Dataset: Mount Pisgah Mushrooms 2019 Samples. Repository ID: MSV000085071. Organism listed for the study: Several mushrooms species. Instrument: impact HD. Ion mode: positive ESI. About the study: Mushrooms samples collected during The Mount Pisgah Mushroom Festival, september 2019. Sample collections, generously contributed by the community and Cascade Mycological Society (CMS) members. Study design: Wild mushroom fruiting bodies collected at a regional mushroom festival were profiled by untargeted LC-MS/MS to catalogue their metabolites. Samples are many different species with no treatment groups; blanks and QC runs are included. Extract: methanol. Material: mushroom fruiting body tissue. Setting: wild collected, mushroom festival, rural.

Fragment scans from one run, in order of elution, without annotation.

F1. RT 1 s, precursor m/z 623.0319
#Product m/z | height
623.032 | 100
540.004 | 98
477.985 | 36
558.016 | 28
475.990 | 20
393.963 | 20
455.983 | 18
413.970 | 15
415.967 | 12
331.944 | 12
541.009 | 10
289.930 | 8
351.951 | 7
457.981 | 6

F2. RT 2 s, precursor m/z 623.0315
#Product m/z | height
623.031 | 100
540.003 | 94
477.985 | 36
558.014 | 33
393.963 | 26
475.990 | 23
455.981 | 23
415.966 | 15
413.969 | 12
331.944 | 12
351.950 | 9
289.930 | 8
457.980 | 7
541.006 | 6

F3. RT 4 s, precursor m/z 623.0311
#Product m/z | height
623.032 | 100
540.003 | 96
477.986 | 38
558.015 | 31
393.963 | 20
475.990 | 18
455.982 | 17
413.970 | 14
415.964 | 13
331.943 | 12
541.007 | 10
351.950 | 8
289.933 | 6
353.946 | 5

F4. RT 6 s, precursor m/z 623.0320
#Product m/z | height
623.032 | 100
540.004 | 73
477.985 | 34
558.014 | 26
393.962 | 17
475.988 | 15
455.982 | 15
415.964 | 10
413.971 | 10
331.942 | 10
541.007 | 8
351.951 | 6
289.930 | 5
457.978 | 4

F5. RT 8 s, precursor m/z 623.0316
#Product m/z | height
623.032 | 100
540.004 | 73
477.985 | 29
558.015 | 28
393.963 | 16
475.989 | 16
455.982 | 14
413.969 | 11
415.965 | 11
541.007 | 8
331.943 | 7
351.952 | 7
289.930 | 6
457.981 | 4

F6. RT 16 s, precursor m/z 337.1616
#Product m/z | height
337.162 | 100
175.098 | 58
198.092 | 39
130.072 | 38
242.089 | 32
158.071 | 31
257.146 | 30
114.072 | 29
260.099 | 27
128.046 | 27
232.102 | 26
216.107 | 24
70.032 | 24
116.044 | 20

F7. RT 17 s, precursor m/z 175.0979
#Product m/z | height
70.033 | 100
114.028 | 87
130.072 | 27
96.016 | 18
110.033 | 11
116.044 | 9
86.030 | 8
115.030 | 7
81.996 | 5
71.018 | 5
175.097 | 5
100.010 | 4
68.017 | 4
115.017 | 3

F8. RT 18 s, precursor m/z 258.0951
#Product m/z | height
124.014 | 100
124.974 | 41
104.079 | 28
184.053 | 21
86.066 | 10
98.954 | 7
125.017 | 7
166.042 | 5

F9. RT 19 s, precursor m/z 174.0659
#Product m/z | height
114.028 | 100
70.032 | 35
96.016 | 22
68.017 | 10
110.032 | 6
86.029 | 5
130.073 | 5
116.045 | 4
115.030 | 3
71.017 | 3

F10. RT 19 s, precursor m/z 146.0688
#Product m/z | height
86.030 | 100
84.014 | 94
87.014 | 39
146.069 | 18
111.028 | 10
69.000 | 7
84.052 | 5
85.000 | 5
100.010 | 5
81.003 | 4
83.029 | 4
118.036 | 4

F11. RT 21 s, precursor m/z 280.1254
#Product m/z | height
216.105 | 100
198.094 | 44
244.102 | 32
262.114 | 27
150.054 | 27
161.045 | 24
196.078 | 16
152.035 | 15
100.010 | 14
154.062 | 13
112.013 | 12
127.013 | 12
84.014 | 12
84.051 | 11

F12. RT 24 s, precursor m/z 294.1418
#Product m/z | height
230.122 | 100
258.118 | 39
212.111 | 23
161.045 | 17
276.130 | 15
86.067 | 12
231.125 | 11
97.001 | 11
87.002 | 10
128.081 | 8
143.034 | 7
210.094 | 6
112.014 | 6
127.014 | 6

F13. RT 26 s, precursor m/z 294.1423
#Product m/z | height
230.121 | 100
258.118 | 53
212.108 | 49
276.128 | 36
161.045 | 27
164.085 | 22
132.077 | 19
128.081 | 17
143.033 | 15
231.121 | 14
86.066 | 13
170.097 | 13
99.015 | 12
96.998 | 11

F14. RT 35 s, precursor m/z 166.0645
#Product m/z | height
120.054 | 100
103.026 | 90
91.024 | 11
77.007 | 10
93.040 | 8
121.059 | 8
105.017 | 5
79.023 | 5
95.020 | 4
104.030 | 4
119.048 | 3

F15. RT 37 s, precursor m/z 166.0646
#Product m/z | height
120.055 | 100
103.026 | 83
91.025 | 11
77.008 | 8
105.017 | 7
79.025 | 7
121.058 | 6
95.020 | 6
104.030 | 5
84.929 | 5
118.039 | 4
93.041 | 4

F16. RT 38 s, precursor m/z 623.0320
#Product m/z | height
623.031 | 100
540.004 | 93
477.984 | 37
558.015 | 32
475.989 | 20
393.962 | 19
455.983 | 18
413.970 | 14
415.966 | 14
331.943 | 10
541.007 | 9
351.950 | 7
289.931 | 6
457.983 | 5

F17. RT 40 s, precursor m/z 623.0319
#Product m/z | height
623.032 | 100
540.004 | 86
477.985 | 33
558.014 | 29
393.963 | 21
455.982 | 19
475.987 | 17
415.965 | 11
413.970 | 10
331.942 | 10
541.010 | 10
351.948 | 7
289.930 | 7
457.976 | 5

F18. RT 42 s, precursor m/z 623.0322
#Product m/z | height
623.032 | 100
540.003 | 95
477.985 | 38
558.015 | 29
393.963 | 23
475.989 | 21
455.984 | 18
413.968 | 16
541.007 | 12
415.966 | 12
331.944 | 10
351.950 | 8
457.978 | 6
353.946 | 6

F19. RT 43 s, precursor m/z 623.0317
#Product m/z | height
623.032 | 100
540.003 | 93
477.986 | 34
558.014 | 30
475.991 | 19
393.963 | 17
455.983 | 15
415.965 | 14
413.971 | 11
541.004 | 9
331.942 | 8
351.950 | 7
289.930 | 7
457.977 | 4

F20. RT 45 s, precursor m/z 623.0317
#Product m/z | height
623.032 | 100
540.004 | 88
477.985 | 36
558.014 | 32
475.990 | 20
393.962 | 19
455.982 | 17
415.965 | 13
413.970 | 10
351.953 | 10
541.006 | 10
331.944 | 10
289.930 | 8
457.978 | 5

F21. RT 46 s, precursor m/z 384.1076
#Product m/z | height
252.058 | 100
234.046 | 29
162.055 | 19
188.035 | 15
206.048 | 14
192.033 | 10
136.038 | 10
253.066 | 7
301.108 | 4

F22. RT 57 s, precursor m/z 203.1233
#Product m/z | height
118.039 | 100
146.037 | 81
143.049 | 41
144.057 | 37
132.057 | 32
115.028 | 29
142.040 | 28
117.032 | 27
170.038 | 24
130.039 | 19
159.069 | 12
188.051 | 11
116.021 | 6
91.026 | 6

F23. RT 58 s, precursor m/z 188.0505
#Product m/z | height
118.039 | 100
143.049 | 68
146.037 | 35
115.027 | 31
142.041 | 21
117.031 | 19
91.025 | 19
144.056 | 17
116.031 | 7
170.039 | 7
155.037 | 4
188.050 | 4
119.041 | 3

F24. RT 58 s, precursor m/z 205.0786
#Product m/z | height
118.039 | 100
146.036 | 98
144.057 | 39
143.049 | 36
132.056 | 26
115.028 | 19
142.041 | 18
170.039 | 15
159.069 | 14
188.049 | 13
130.040 | 12
117.037 | 8
91.025 | 6
119.043 | 5

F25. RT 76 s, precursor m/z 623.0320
#Product m/z | height
623.032 | 100
540.004 | 77
477.984 | 27
558.016 | 27
393.962 | 17
475.989 | 16
415.965 | 14
455.983 | 13
541.007 | 9
331.942 | 8
413.970 | 7
289.930 | 6
351.950 | 5
478.987 | 4

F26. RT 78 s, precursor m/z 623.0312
#Product m/z | height
623.032 | 100
540.004 | 83
477.986 | 30
558.014 | 27
393.963 | 18
475.989 | 17
455.983 | 17
413.969 | 11
415.966 | 10
541.004 | 9
331.942 | 8
351.951 | 6
289.932 | 5
333.939 | 4

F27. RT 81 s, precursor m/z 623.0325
#Product m/z | height
623.032 | 100
540.005 | 81
477.984 | 35
558.016 | 28
393.961 | 16
475.989 | 16
455.982 | 16
413.970 | 13
415.966 | 10
541.010 | 10
331.943 | 8
351.948 | 7
290.915 | 5
457.977 | 4

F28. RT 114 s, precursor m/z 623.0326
#Product m/z | height
623.031 | 100
540.004 | 91
477.985 | 33
558.015 | 28
475.990 | 20
393.962 | 19
455.981 | 18
415.966 | 13
413.971 | 10
541.006 | 9
331.943 | 8
351.951 | 5
457.979 | 5
353.946 | 4

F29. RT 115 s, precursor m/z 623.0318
#Product m/z | height
623.032 | 100
540.004 | 77
477.984 | 26
558.016 | 25
475.989 | 17
393.962 | 15
415.967 | 13
455.982 | 12
413.970 | 10
331.943 | 9
351.951 | 7
541.006 | 7
289.929 | 5
353.947 | 5

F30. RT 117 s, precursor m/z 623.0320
#Product m/z | height
623.032 | 100
540.003 | 82
477.986 | 30
558.014 | 24
475.990 | 17
393.962 | 15
455.981 | 12
415.967 | 11
541.006 | 10
413.969 | 9
331.942 | 8
351.950 | 5
457.980 | 5
125.966 | 4

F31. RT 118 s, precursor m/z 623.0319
#Product m/z | height
623.031 | 100
540.003 | 83
477.985 | 31
558.017 | 27
475.989 | 20
393.964 | 19
455.982 | 14
413.971 | 11
415.966 | 10
331.942 | 9
541.006 | 8
351.951 | 6
457.976 | 5
353.948 | 4

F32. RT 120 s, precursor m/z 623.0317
#Product m/z | height
623.033 | 100
540.004 | 85
477.986 | 31
558.015 | 25
475.989 | 18
393.962 | 16
455.983 | 15
415.966 | 11
541.006 | 10
413.971 | 9
331.943 | 8
351.949 | 7
289.931 | 5
457.979 | 5

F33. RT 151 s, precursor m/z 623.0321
#Product m/z | height
623.032 | 100
540.004 | 81
477.985 | 30
558.014 | 27
475.989 | 18
455.984 | 17
393.964 | 16
415.965 | 10
413.970 | 10
541.008 | 8
331.944 | 8
351.948 | 6
269.923 | 5
289.932 | 5

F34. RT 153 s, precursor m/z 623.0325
#Product m/z | height
623.032 | 100
540.004 | 82
477.983 | 35
558.014 | 26
475.989 | 20
393.963 | 18
455.984 | 15
415.968 | 11
413.969 | 10
541.003 | 9
351.949 | 8
331.943 | 7
289.933 | 4
457.977 | 4

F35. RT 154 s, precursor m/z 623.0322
#Product m/z | height
623.032 | 100
540.003 | 94
477.984 | 31
558.014 | 29
393.963 | 19
455.981 | 16
475.990 | 14
415.964 | 12
413.970 | 11
541.006 | 11
331.944 | 8
351.949 | 7
269.923 | 4
353.943 | 4

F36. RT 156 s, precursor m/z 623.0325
#Product m/z | height
623.032 | 100
540.003 | 86
477.985 | 36
558.017 | 23
393.963 | 18
475.988 | 16
455.981 | 14
415.966 | 13
413.968 | 11
541.007 | 10
331.944 | 9
351.949 | 7
457.976 | 5
289.932 | 5

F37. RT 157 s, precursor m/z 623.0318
#Product m/z | height
623.032 | 100
540.003 | 86
558.015 | 31
477.984 | 28
393.962 | 19
475.989 | 17
455.981 | 16
415.966 | 12
413.968 | 12
331.942 | 10
541.007 | 10
351.950 | 6
457.977 | 5
353.945 | 4

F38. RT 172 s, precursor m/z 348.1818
#Product m/z | height
131.024 | 100
202.104 | 37
219.133 | 17
103.026 | 10
285.148 | 8
155.095 | 7
132.028 | 6
138.068 | 6
84.014 | 4
203.105 | 4
330.171 | 3

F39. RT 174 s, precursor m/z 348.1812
#Product m/z | height
131.024 | 100
202.104 | 27
103.026 | 11
132.028 | 10
285.146 | 8
219.133 | 5
138.066 | 4
84.015 | 3

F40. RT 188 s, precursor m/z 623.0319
#Product m/z | height
540.004 | 100
623.031 | 99
477.984 | 34
558.013 | 31
475.988 | 20
455.981 | 20
393.963 | 20
413.970 | 14
415.964 | 11
331.942 | 10
541.005 | 10
351.950 | 9
457.976 | 5
289.930 | 5

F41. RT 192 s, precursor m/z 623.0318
#Product m/z | height
623.031 | 100
540.004 | 86
477.985 | 35
558.014 | 28
393.963 | 19
475.988 | 19
455.983 | 16
413.972 | 14
415.966 | 12
541.007 | 11
331.943 | 11
289.930 | 7
351.951 | 7
353.945 | 5

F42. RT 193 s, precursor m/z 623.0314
#Product m/z | height
623.031 | 100
540.003 | 96
477.985 | 35
558.014 | 25
475.988 | 19
393.961 | 19
455.983 | 19
413.971 | 13
415.967 | 13
541.005 | 12
331.941 | 11
351.949 | 7
289.932 | 5
353.944 | 5

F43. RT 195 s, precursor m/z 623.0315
#Product m/z | height
623.031 | 100
540.003 | 81
477.985 | 31
558.014 | 25
393.964 | 17
475.988 | 16
455.983 | 14
415.967 | 9
413.969 | 8
331.944 | 8
541.008 | 8
351.949 | 6
457.977 | 6
289.930 | 4

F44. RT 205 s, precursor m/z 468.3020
#Product m/z | height
468.303 | 100
110.044 | 37
156.054 | 33
422.289 | 17
423.298 | 8
95.032 | 6
111.047 | 4
112.060 | 4
424.305 | 4
148.996 | 4
277.207 | 3
138.070 | 3
157.060 | 3
421.287 | 3

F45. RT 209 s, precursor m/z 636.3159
#Product m/z | height
293.198 | 100
223.117 | 30
179.027 | 20
294.202 | 20
308.080 | 17
233.040 | 11
211.113 | 9
275.186 | 8
162.000 | 7
205.103 | 5
163.088 | 4
75.990 | 4
171.081 | 3
130.027 | 3

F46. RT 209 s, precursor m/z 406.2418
#Product m/z | height
188.087 | 100
131.024 | 80
406.240 | 19
259.167 | 10
187.100 | 9
202.102 | 9
132.028 | 9
189.091 | 8
276.193 | 5
389.213 | 5
337.191 | 4
338.196 | 4
103.028 | 4
129.113 | 3

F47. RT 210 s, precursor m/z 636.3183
#Product m/z | height
293.199 | 100
179.027 | 28
294.204 | 24
308.077 | 19
223.114 | 16
233.042 | 13
162.001 | 13
275.185 | 9
211.115 | 9
309.083 | 6
84.050 | 6
180.034 | 6
261.127 | 5
276.195 | 5

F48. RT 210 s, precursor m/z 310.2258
#Product m/z | height
292.215 | 100
310.225 | 61
293.217 | 34
264.218 | 16
192.119 | 11
265.220 | 10
182.134 | 10
80.018 | 9
100.082 | 8
82.034 | 6
109.039 | 6
173.108 | 6
221.093 | 6
110.033 | 6

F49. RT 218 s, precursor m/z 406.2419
#Product m/z | height
188.087 | 100
131.024 | 74
406.241 | 17
189.090 | 14
202.104 | 9
132.028 | 8
103.026 | 6
187.104 | 3

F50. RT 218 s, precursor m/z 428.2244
#Product m/z | height
428.223 | 100
114.027 | 17
184.959 | 6
252.186 | 5

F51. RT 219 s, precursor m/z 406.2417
#Product m/z | height
188.087 | 100
131.024 | 67
406.241 | 18
189.090 | 11
202.104 | 10
103.026 | 7
132.028 | 7
187.104 | 4

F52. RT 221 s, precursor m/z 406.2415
#Product m/z | height
188.087 | 100
131.024 | 76
406.241 | 23
189.090 | 19
202.105 | 13
132.027 | 10
388.233 | 4
389.213 | 4
258.180 | 4
103.027 | 4

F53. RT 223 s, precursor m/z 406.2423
#Product m/z | height
188.087 | 100
131.024 | 72
406.241 | 27
189.091 | 22
202.104 | 14
337.189 | 8
388.227 | 7
259.171 | 5
276.193 | 5
132.027 | 4
267.970 | 4
187.104 | 4
103.026 | 3
122.069 | 3

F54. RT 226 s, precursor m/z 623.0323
#Product m/z | height
623.031 | 100
540.003 | 82
477.983 | 33
558.014 | 28
393.964 | 18
475.990 | 15
455.982 | 14
415.965 | 11
413.970 | 10
331.944 | 8
541.006 | 6
351.948 | 6
457.977 | 6
289.932 | 5

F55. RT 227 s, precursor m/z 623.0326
#Product m/z | height
623.031 | 100
540.003 | 94
477.986 | 33
558.015 | 32
455.982 | 18
393.963 | 18
475.989 | 17
413.970 | 12
331.944 | 10
415.967 | 10
351.951 | 7
541.005 | 7
289.931 | 6
457.978 | 5

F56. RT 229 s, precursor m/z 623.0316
#Product m/z | height
623.031 | 100
540.004 | 82
477.984 | 32
558.015 | 25
393.961 | 20
455.983 | 15
475.988 | 14
415.968 | 11
413.970 | 10
541.005 | 9
331.944 | 9
351.950 | 6
289.931 | 5
457.979 | 5

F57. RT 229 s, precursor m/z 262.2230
#Product m/z | height
214.198 | 100
262.221 | 25
88.045 | 22
107.059 | 12
215.201 | 8
127.007 | 8
122.053 | 6
195.101 | 6
95.055 | 5
244.206 | 5

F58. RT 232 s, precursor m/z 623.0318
#Product m/z | height
623.032 | 100
540.004 | 89
477.985 | 34
558.015 | 31
393.962 | 21
475.989 | 20
455.983 | 16
413.969 | 13
331.944 | 11
415.965 | 11
541.006 | 11
351.951 | 6
289.929 | 5
353.948 | 5

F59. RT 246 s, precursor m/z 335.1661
#Product m/z | height
131.024 | 100
103.027 | 30
188.086 | 27
187.103 | 12
132.026 | 10
302.254 | 3

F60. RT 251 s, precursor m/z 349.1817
#Product m/z | height
131.024 | 100
103.026 | 17
202.105 | 11
132.027 | 9
219.132 | 7

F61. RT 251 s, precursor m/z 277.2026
#Product m/z | height
275.262 | 100
274.258 | 21
257.252 | 16
95.055 | 7
231.234 | 6
88.046 | 6
149.111 | 4
256.250 | 4
91.025 | 4
105.042 | 4
106.063 | 4
70.033 | 3
233.117 | 3
135.097 | 3

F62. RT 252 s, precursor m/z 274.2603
#Product m/z | height
274.260 | 100
256.249 | 20
106.059 | 9
88.046 | 8
102.063 | 4
230.231 | 3
70.033 | 3
257.251 | 2
212.219 | 1
231.237 | 1

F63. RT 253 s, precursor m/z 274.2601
#Product m/z | height
274.260 | 100
256.248 | 19
106.058 | 10
88.046 | 9
102.064 | 5
70.033 | 4
230.232 | 3
257.254 | 2
212.218 | 1
85.073 | 1
254.235 | 1
202.089 | 1
103.068 | 1
171.099 | 1

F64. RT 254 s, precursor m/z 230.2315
#Product m/z | height
230.231 | 100
212.219 | 27
124.061 | 9
148.063 | 8
197.081 | 7
173.074 | 7
81.040 | 6
79.025 | 5
169.077 | 5

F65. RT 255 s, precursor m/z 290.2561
#Product m/z | height
242.232 | 100
290.255 | 42
88.046 | 18
243.236 | 15
118.060 | 8
272.245 | 5

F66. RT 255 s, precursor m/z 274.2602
#Product m/z | height
274.260 | 100
256.248 | 17
88.045 | 11
106.061 | 6
102.064 | 6
254.232 | 5
156.961 | 4
105.039 | 4
230.231 | 3
197.114 | 3
255.241 | 3
158.037 | 3
195.003 | 3
121.073 | 3

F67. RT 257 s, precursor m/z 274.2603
#Product m/z | height
254.232 | 100
274.260 | 86
272.245 | 29
255.236 | 19
106.060 | 18
100.048 | 14
256.248 | 14
86.030 | 12
102.062 | 7
145.025 | 5
212.219 | 5
135.053 | 5
118.060 | 4

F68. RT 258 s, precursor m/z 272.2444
#Product m/z | height
254.233 | 100
272.244 | 17
100.048 | 14
255.232 | 10
86.030 | 10
106.059 | 8
256.245 | 8
88.047 | 6
70.032 | 6
182.977 | 6
97.035 | 5
148.063 | 5

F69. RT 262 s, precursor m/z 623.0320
#Product m/z | height
623.032 | 100
540.003 | 84
477.985 | 35
558.014 | 29
393.965 | 20
475.989 | 18
455.981 | 16
415.965 | 13
541.005 | 12
413.968 | 11
331.944 | 10
351.949 | 6
289.929 | 6
457.978 | 5

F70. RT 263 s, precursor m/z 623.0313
#Product m/z | height
623.031 | 100
540.004 | 91
477.985 | 38
558.014 | 31
393.962 | 19
475.991 | 19
455.983 | 16
413.969 | 12
415.964 | 12
331.942 | 11
541.009 | 10
351.949 | 8
333.938 | 6
289.931 | 6

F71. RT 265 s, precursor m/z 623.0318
#Product m/z | height
623.032 | 100
540.004 | 80
477.985 | 30
558.015 | 27
475.990 | 19
393.964 | 18
455.982 | 14
331.944 | 12
413.970 | 11
415.968 | 10
541.007 | 8
457.980 | 5
289.932 | 5
351.950 | 5

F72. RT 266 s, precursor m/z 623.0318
#Product m/z | height
623.031 | 100
540.003 | 86
477.985 | 33
558.015 | 32
393.963 | 19
475.989 | 19
455.983 | 15
413.970 | 12
415.965 | 11
541.008 | 9
331.942 | 8
351.949 | 7
457.977 | 6
289.930 | 5

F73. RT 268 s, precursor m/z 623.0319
#Product m/z | height
540.003 | 100
623.032 | 98
477.984 | 36
558.015 | 31
475.989 | 23
393.962 | 23
455.981 | 18
413.971 | 15
331.943 | 13
415.967 | 13
541.004 | 10
351.951 | 8
289.933 | 6
395.959 | 5

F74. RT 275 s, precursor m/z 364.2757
#Product m/z | height
364.275 | 100
346.263 | 99
347.268 | 30
206.136 | 7
328.251 | 5
302.999 | 4
234.999 | 4
321.088 | 4
318.271 | 4
147.095 | 4

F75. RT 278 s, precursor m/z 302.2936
#Product m/z | height
302.294 | 100
284.283 | 16
106.058 | 8
102.063 | 6
88.046 | 4
70.034 | 3
285.290 | 2
258.271 | 2
145.028 | 2
173.111 | 2

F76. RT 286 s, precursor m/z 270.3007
#Product m/z | height
270.301 | 100
186.201 | 21
102.103 | 3
187.206 | 3
136.036 | 3
176.987 | 2
146.060 | 2
121.041 | 2

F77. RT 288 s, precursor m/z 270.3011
#Product m/z | height
270.301 | 100
186.202 | 46
102.099 | 12
184.185 | 11
136.038 | 11
107.061 | 4
105.038 | 4

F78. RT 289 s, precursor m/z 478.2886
#Product m/z | height
337.263 | 100
306.268 | 23
338.266 | 18
95.058 | 8
459.183 | 8
109.071 | 4
154.987 | 4
216.042 | 4
263.222 | 4
107.060 | 3
307.270 | 3
121.074 | 3
123.089 | 3

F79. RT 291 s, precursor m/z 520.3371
#Product m/z | height
184.053 | 100
104.079 | 21
520.335 | 19
185.056 | 6
86.067 | 6
502.325 | 5
124.975 | 5
337.263 | 3

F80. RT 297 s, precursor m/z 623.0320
#Product m/z | height
623.031 | 100
540.004 | 91
477.984 | 42
558.015 | 33
393.963 | 25
475.991 | 22
455.982 | 19
413.971 | 15
415.967 | 14
331.943 | 9
541.008 | 9
457.977 | 8
351.953 | 8
269.924 | 7

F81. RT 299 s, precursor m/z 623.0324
#Product m/z | height
623.031 | 100
540.003 | 85
477.985 | 32
558.016 | 29
455.983 | 19
393.963 | 19
475.989 | 18
413.971 | 15
415.967 | 13
541.008 | 10
331.943 | 10
351.950 | 7
457.977 | 5
289.932 | 5

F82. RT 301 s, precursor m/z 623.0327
#Product m/z | height
623.031 | 100
540.004 | 98
477.985 | 36
558.015 | 26
475.989 | 22
393.961 | 20
455.982 | 18
331.945 | 12
413.970 | 11
415.965 | 11
351.950 | 9
541.005 | 8
457.980 | 7
289.926 | 5

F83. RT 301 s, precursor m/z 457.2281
#Product m/z | height
337.263 | 100
457.225 | 38
120.941 | 24
338.269 | 18
109.074 | 17
95.056 | 16
194.984 | 13
81.040 | 8
133.077 | 8
439.219 | 7
121.075 | 6
69.038 | 5
135.093 | 5
339.265 | 4

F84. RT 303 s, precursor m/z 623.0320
#Product m/z | height
623.031 | 100
540.004 | 88
558.017 | 31
477.986 | 30
455.983 | 16
393.962 | 14
475.989 | 14
415.964 | 13
413.972 | 12
541.007 | 11
331.944 | 8
457.978 | 7
373.954 | 5
351.953 | 5

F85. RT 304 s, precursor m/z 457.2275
#Product m/z | height
457.227 | 100
337.264 | 49
194.984 | 29
120.940 | 15
377.256 | 13
338.267 | 12
439.219 | 11
359.245 | 5
123.090 | 4
176.973 | 4
95.056 | 4
81.040 | 3
109.075 | 3
378.262 | 3

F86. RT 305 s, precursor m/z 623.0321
#Product m/z | height
623.032 | 100
540.003 | 83
477.984 | 28
558.015 | 28
393.963 | 17
475.990 | 15
455.982 | 12
415.967 | 11
413.968 | 9
541.006 | 8
351.952 | 8
331.943 | 8
457.979 | 5
289.931 | 5

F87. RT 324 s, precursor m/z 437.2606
#Product m/z | height
154.988 | 100
339.280 | 99
98.955 | 43
337.265 | 25
109.074 | 22
340.282 | 19
121.075 | 18
95.057 | 18
265.238 | 16
135.093 | 13
107.059 | 12
173.002 | 12
247.227 | 11
83.055 | 10

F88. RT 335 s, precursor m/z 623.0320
#Product m/z | height
623.032 | 100
540.004 | 86
477.984 | 34
558.014 | 26
475.991 | 16
393.964 | 16
455.983 | 16
415.966 | 14
413.970 | 13
331.943 | 12
541.010 | 8
351.951 | 8
457.984 | 6
289.929 | 5

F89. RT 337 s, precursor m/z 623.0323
#Product m/z | height
623.031 | 100
540.003 | 93
477.986 | 37
558.015 | 29
475.989 | 22
393.962 | 20
455.982 | 17
415.965 | 13
413.968 | 13
331.943 | 12
541.005 | 11
351.952 | 8
457.978 | 7
289.933 | 7

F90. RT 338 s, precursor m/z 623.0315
#Product m/z | height
623.032 | 100
540.003 | 92
477.985 | 41
558.015 | 35
393.963 | 21
475.988 | 21
455.982 | 18
413.969 | 13
415.968 | 13
331.945 | 10
351.951 | 9
541.005 | 8
457.980 | 7
289.931 | 6

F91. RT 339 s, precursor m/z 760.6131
#Product m/z | height
760.613 | 100
498.376 | 58
184.051 | 18
575.500 | 16
576.508 | 12
599.500 | 12
499.385 | 11
236.132 | 8
600.502 | 7
480.364 | 7
163.985 | 6
621.487 | 5
185.059 | 5
622.489 | 5
